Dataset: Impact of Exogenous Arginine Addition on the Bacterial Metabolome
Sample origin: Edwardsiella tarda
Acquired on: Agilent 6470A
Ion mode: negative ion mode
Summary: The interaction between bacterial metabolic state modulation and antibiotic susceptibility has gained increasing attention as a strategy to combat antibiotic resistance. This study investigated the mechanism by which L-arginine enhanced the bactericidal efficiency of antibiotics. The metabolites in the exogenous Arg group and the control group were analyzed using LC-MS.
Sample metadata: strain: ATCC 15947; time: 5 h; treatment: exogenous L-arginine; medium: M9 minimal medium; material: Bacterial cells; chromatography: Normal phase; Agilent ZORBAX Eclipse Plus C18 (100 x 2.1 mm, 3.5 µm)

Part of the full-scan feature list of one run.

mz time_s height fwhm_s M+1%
126.0297 7 1.0e6 16 -
291.8611 11 1.0e6 12 -
321.8587 11 4.7e5 9 -
176.9362 11 4.5e5 11 -
279.8610 12 2.2e6 8 -
161.9247 12 1.4e6 14 -
365.8610 12 1.2e6 10 -
366.9052 12 1.1e6 8 -
306.8841 12 1.1e6 9 -
367.7855 12 1.0e6 8 -
337.9025 12 8.8e5 7 -
380.8847 12 7.8e5 11 -
277.8817 12 7.1e5 8 -
249.9414 12 6.6e5 8 -
248.8627 12 6.2e5 8 -
294.8852 12 5.8e5 10 -
452.8150 12 5.6e5 7 -
206.9469 12 4.8e5 12 -
279.8971 12 4.7e5 9 -
278.8634 12 4.7e5 10 -
304.8558 12 4.7e5 10 -
265.0564 13 2.5e6 20 -
176.8570 13 1.2e6 10 -
203.9557 13 5.9e5 13 -
175.8492 13 5.5e5 10 -
161.9611 13 6.5e5 12 -
267.0720 14 1.2e6 20 -
293.0513 14 6.7e5 19 -
293.0877 14 6.7e5 20 -
237.0611 15 2.3e6 20 -
323.0981 15 6.9e5 21 -
295.0667 15 9.4e5 18 -
251.0405 15 6.4e5 18 -
179.9354 16 3.6e6 9 -
105.9346 16 2.0e6 10 -
176.9482 16 1.7e6 9 -
310.8792 16 1.3e6 8 -
235.0455 16 1.1e6 21 -
132.9581 16 9.3e5 8 -
349.8873 16 9.0e5 8 -
308.8995 16 7.9e5 8 -
353.8828 16 7.3e5 8 -
107.9503 16 6.9e5 8 -
222.8628 16 5.8e5 8 -
380.8156 16 5.5e5 7 -
194.8677 16 5.4e5 9 -
379.7862 16 4.9e5 10 -
295.8765 16 4.5e5 4 -
123.9452 16 2.7e6 8 -
151.9403 16 2.2e6 8 -
356.8303 16 1.9e6 7 -
177.9561 16 1.7e6 8 -
205.9353 16 1.7e6 7 -
469.7805 16 1.6e6 7 -
263.8885 16 1.5e6 8 -
393.7850 16 1.1e6 7 -
350.8579 16 1.1e6 7 -
101.9237 16 1.0e6 9 -
513.8075 16 9.4e5 7 -
176.9229 16 8.7e5 7 -
435.7728 16 8.1e5 4 -
264.8738 16 7.9e5 8 -
390.8664 16 7.4e5 7 -
381.8011 16 7.2e5 7 -
309.0825 16 6.6e5 20 -
339.8760 16 6.5e5 2 -
239.0769 16 6.3e5 20 -
556.7364 16 6.3e5 7 -
276.8574 16 6.2e5 8 -
468.8310 16 5.8e5 4 -
353.8561 16 5.7e5 8 -
249.9778 16 5.7e5 10 -
483.8330 16 5.6e5 7 -
257.9126 16 4.7e5 7 -
193.8598 16 4.6e5 9 -
155.1066 21 6.2e5 15 -
155.0702 21 5.6e5 15 -
217.0710 21 4.9e5 15 -
138.0185 21 2.1e6 17 -
186.0524 22 1.1e6 15 -
185.0447 23 3.9e6 17 8
220.1462 23 2.0e6 17 -
170.0210 23 1.1e6 17 -
217.0347 23 8.6e5 32 -
129.0907 23 7.6e5 15 -
124.9867 23 7.1e5 15 -
160.0366 23 6.8e5 15 -
100.9867 23 6.4e5 15 -
174.0523 23 6.0e5 15 -
128.0059 23 4.8e5 15 -
112.0154 23 3.4e6 16 -
142.9973 23 1.2e6 15 -
156.0053 23 1.2e6 17 -
128.0102 23 1.0e6 17 -
238.0689 23 9.3e5 15 -
123.0439 23 6.8e5 15 -
158.0165 23 5.3e5 15 -
169.0859 23 4.5e5 15 -
185.0082 24 1.1e6 15 -
173.0081 24 1.0e6 17 -
